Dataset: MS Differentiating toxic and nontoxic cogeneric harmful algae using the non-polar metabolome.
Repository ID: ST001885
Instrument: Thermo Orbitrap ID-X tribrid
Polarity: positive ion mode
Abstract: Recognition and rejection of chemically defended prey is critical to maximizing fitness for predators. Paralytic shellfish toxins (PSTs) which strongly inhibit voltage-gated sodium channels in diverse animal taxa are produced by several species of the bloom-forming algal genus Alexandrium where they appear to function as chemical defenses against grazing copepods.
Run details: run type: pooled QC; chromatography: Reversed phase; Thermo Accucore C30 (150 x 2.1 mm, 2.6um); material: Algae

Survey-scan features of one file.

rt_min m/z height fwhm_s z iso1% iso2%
5.61 1103.940 4.1e6 4 1 72 29
5.62 558.509 1.4e6 6 1 41 9
5.62 523.472 7.2e5 4 1 26 -
5.62 483.516 5.6e5 2 - - -
5.64 503.491 7.4e5 7 1 33 -
5.65 1129.955 2.7e6 4 1 74 33
5.65 583.633 1.5e6 4 - - -
5.65 1125.000 5.7e5 3 1 42 -
5.65 1497.170 6.1e5 3 1 96 43
5.66 1048.000 9.2e5 4 1 67 20
5.66 1152.019 8.1e5 3 1 27 -
5.66 1151.016 6.6e5 4 - - -
5.67 549.488 2.1e6 4 1 45 -
5.67 315.232 6.8e5 10 1 19 -
5.68 832.606 1.3e6 5 1 59 16
5.68 1042.792 7.1e5 5 1 49 33
5.69 1056.276 8.5e5 5 1 93 104
5.69 1069.982 7.9e5 4 1 51 31
5.69 920.697 6.7e5 9 1 45 -
5.69 673.588 6.0e5 5 1 39 -
5.70 526.567 1.6e6 7 1 34 -
5.70 962.011 1.0e6 6 1 76 25
5.70 554.598 7.1e5 4 - - -
5.70 871.786 6.4e5 8 1 57 26
5.70 693.614 5.5e5 4 1 49 -
5.71 507.525 2.2e6 4 1 37 -
5.71 715.527 1.5e6 4 1 53 18
5.71 738.603 6.8e5 5 1 48 -
5.71 1205.987 5.7e5 3 1 89 -
5.72 639.496 1.1e6 5 1 55 -
5.72 1064.707 8.7e5 4 1 51 -
5.72 608.645 7.6e5 4 1 43 -
5.72 1232.003 6.2e5 3 1 70 35
5.72 1225.300 5.7e5 3 1 103 96
5.73 634.541 4.4e6 6 1 38 8
5.73 1248.376 3.9e6 3 1 100 95
5.73 988.724 3.5e6 4 1 59 23
5.73 1058.802 3.3e6 4 1 61 17
5.73 849.516 3.2e6 4 1 68 17
5.73 665.512 3.1e6 4 1 38 10
5.73 755.591 2.3e6 3 1 32 8
5.73 1072.817 2.0e6 4 1 73 27
5.73 1247.356 1.8e6 3 1 92 -
5.73 1016.755 1.4e6 4 1 63 13
5.73 594.630 1.0e6 4 1 38 -
5.73 778.667 1.0e6 4 1 49 -
5.73 1420.049 9.7e5 3 1 95 54
5.73 994.713 7.8e5 8 1 67 -
5.74 733.609 3.2e6 6 1 50 12
5.74 936.622 6.5e5 4 1 80 25
5.75 766.577 2.4e6 7 1 64 15
5.75 688.588 8.0e5 4 1 46 -
5.75 820.714 7.8e5 4 1 51 -
5.76 907.522 4.4e6 6 1 70 20
5.76 942.549 2.9e6 6 1 45 8
5.77 924.729 1.6e6 6 1 68 18
5.77 1878.088 9.4e5 4 1 134 -
5.77 938.541 3.4e6 4 - - -
5.77 961.530 2.1e6 6 1 78 23
5.77 982.771 7.4e5 4 1 58 14
5.77 707.594 7.3e5 6 1 45 -
5.78 686.572 2.1e6 4 1 50 13
5.80 1108.817 4.6e6 5 1 77 35
5.80 1038.739 3.9e6 4 1 70 29
5.80 1122.833 3.2e6 5 1 75 32
5.80 1066.770 2.7e6 4 1 74 25
5.81 1043.695 9.8e5 5 1 75 28
5.83 566.551 1.1e6 6 1 45 -
5.83 812.619 5.8e5 5 1 53 -
5.84 644.561 4.6e6 5 1 48 11
5.84 649.517 2.4e6 5 1 50 11
5.84 672.593 2.2e6 5 1 47 12
5.86 762.216 1.1e6 4 1 30 8
5.86 540.499 8.1e5 4 1 30 -
5.86 545.454 6.3e5 4 1 35 -
5.87 568.530 1.6e6 6 1 37 9
5.87 786.253 1.1e6 4 1 48 30
5.87 614.514 6.1e5 5 1 48 -
5.88 615.496 3.6e6 4 1 40 11
5.88 523.472 1.3e6 5 1 36 -
5.88 984.606 9.8e5 5 1 74 21
5.88 785.233 9.6e5 4 1 53 35
5.88 575.503 6.1e5 4 1 43 -
5.88 1208.003 1.3e6 4 1 83 36
5.93 636.556 1.3e6 5 1 44 8
5.94 1084.307 6.0e5 5 - - -
5.95 1083.287 9.1e5 6 1 99 88
5.98 762.603 8.6e5 5 1 47 16
5.99 972.786 1.7e6 5 1 61 21
5.99 888.693 1.3e6 5 1 64 17
5.99 893.648 7.7e5 4 1 46 13
5.99 413.266 7.6e5 21 - - -
6.00 958.771 2.5e6 5 1 66 22
6.00 916.724 1.3e6 4 1 56 16
6.01 660.556 9.9e5 6 1 43 12
6.04 629.550 1.3e6 5 1 45 10
6.04 351.253 6.4e5 5 1 21 -
6.05 1056.276 2.3e6 8 1 87 68
6.05 951.584 5.9e5 5 1 62 -
6.06 1084.839 9.5e5 4 1 71 24
6.07 1022.802 3.4e6 6 1 72 25
6.08 614.514 6.9e5 6 1 48 -
6.08 982.771 6.9e5 6 1 74 29
6.08 642.546 5.5e5 6 1 49 -
6.09 938.708 3.3e6 6 1 61 17
6.09 966.739 2.6e6 6 1 65 20
6.09 943.663 1.4e6 6 1 64 22
6.11 918.682 9.4e5 13 1 58 -
6.13 1280.075 1.3e6 3 1 76 40
6.13 892.666 5.6e5 13 1 58 -
6.14 610.541 8.4e5 7 - - -
6.14 590.548 7.2e5 4 1 42 -
6.17 832.607 1.1e6 6 1 56 17
6.19 565.567 4.4e6 5 1 37 6
6.19 652.672 3.2e6 6 1 44 9
6.19 666.687 3.2e6 5 1 44 12
6.19 989.561 1.3e6 4 1 69 20
6.19 610.625 1.2e6 5 1 44 10
6.19 1404.913 8.3e5 4 1 82 38
6.19 820.607 7.7e5 4 1 38 12
6.20 966.572 2.5e6 5 - - -
6.20 970.580 2.0e6 4 1 42 10
6.20 636.556 1.3e6 4 1 42 9
6.20 907.522 9.3e5 4 1 78 18
6.20 952.724 8.4e5 6 1 57 19
6.22 830.687 8.3e5 4 1 62 15
6.22 760.609 8.0e5 4 1 44 61
6.22 980.755 8.0e5 5 1 55 -
6.23 844.703 6.4e5 4 1 58 -
6.23 957.679 6.2e5 6 1 60 22
6.25 1322.395 1.7e6 4 1 116 -
6.25 910.713 1.5e6 6 1 67 17
6.26 1321.375 1.3e6 4 1 95 97
6.26 1066.722 7.6e5 5 1 63 16
6.27 958.771 5.7e5 4 1 54 16
6.28 990.739 7.9e5 4 1 64 -
6.28 1074.833 6.3e5 4 1 80 30
6.29 1060.818 1.0e6 4 1 64 19
6.31 925.488 2.0e6 4 1 79 44
6.31 1030.603 7.9e5 4 1 71 32
6.32 959.493 1.5e6 4 1 67 43
6.32 712.588 1.3e6 6 1 44 8
6.32 880.703 1.1e6 4 1 59 -
6.32 894.718 6.5e5 4 1 72 19
6.33 984.786 2.1e6 5 1 63 24
6.33 998.802 1.4e6 5 1 72 23
6.33 810.625 1.1e6 4 1 51 -
6.33 942.739 1.0e6 5 1 76 20
6.33 965.481 6.1e5 5 1 59 42
6.34 908.755 3.2e6 4 1 72 19
6.34 691.527 2.8e6 5 1 50 12
6.34 838.677 2.0e6 4 1 52 18
6.34 644.561 2.0e6 4 1 41 12
6.34 922.771 2.0e6 4 1 56 16
6.34 914.708 1.7e6 4 1 57 17
6.34 714.603 1.5e6 4 1 47 13
6.34 866.708 1.4e6 4 1 59 20
6.34 843.632 6.9e5 4 1 49 17
6.34 968.753 5.3e5 3 1 70 50
6.35 660.556 9.6e5 6 - - -
6.35 940.723 8.6e5 3 1 63 -
6.35 479.392 7.2e5 45 - - -
6.35 649.517 5.4e5 4 1 54 -
6.35 900.729 1.4e6 4 1 62 18
6.35 938.708 1.3e6 4 1 57 -
6.35 1022.802 1.2e6 5 1 64 -
6.35 1025.821 6.6e5 4 1 25 -
6.35 906.718 5.5e5 7 - - -
6.36 1008.786 1.8e6 4 1 57 -
6.36 966.739 9.3e5 5 1 62 -
6.36 480.514 8.0e5 4 1 30 -
6.37 747.625 9.1e5 6 1 50 -
6.38 1034.802 1.3e6 4 1 84 -
6.38 964.724 9.3e5 7 1 67 -
6.38 1048.818 7.6e5 4 1 83 34
6.38 992.755 6.5e5 4 1 64 -
6.40 906.661 2.9e6 4 1 62 22
6.40 948.708 9.8e5 4 1 68 19
6.40 672.593 8.1e5 7 1 51 15
6.40 1166.787 7.7e5 4 1 73 38
6.40 842.687 5.7e5 5 1 51 -
6.41 1068.700 1.7e6 4 1 88 27
6.41 883.585 1.4e6 4 1 58 26
6.41 966.572 1.0e6 6 - - -
6.41 866.630 8.5e5 4 1 71 16
6.42 1054.684 2.3e6 4 1 77 28
6.42 1092.738 2.2e6 4 1 77 -
6.42 1070.823 1.0e6 5 1 78 29
6.42 970.580 8.0e5 3 1 46 -
6.42 989.562 6.9e5 4 1 69 -
6.42 907.522 5.7e5 3 1 67 -
6.42 1046.744 5.6e5 19 - - -
6.42 1022.744 5.4e5 14 1 71 -
6.43 762.709 8.0e5 4 - - -
6.43 911.745 7.6e5 4 1 59 -
6.43 763.712 6.8e5 3 - - -
6.43 1157.306 6.0e5 6 1 107 88
6.43 880.723 5.5e5 3 1 82 -
6.44 852.692 8.9e5 4 1 50 -
6.44 883.664 7.2e5 3 1 52 -
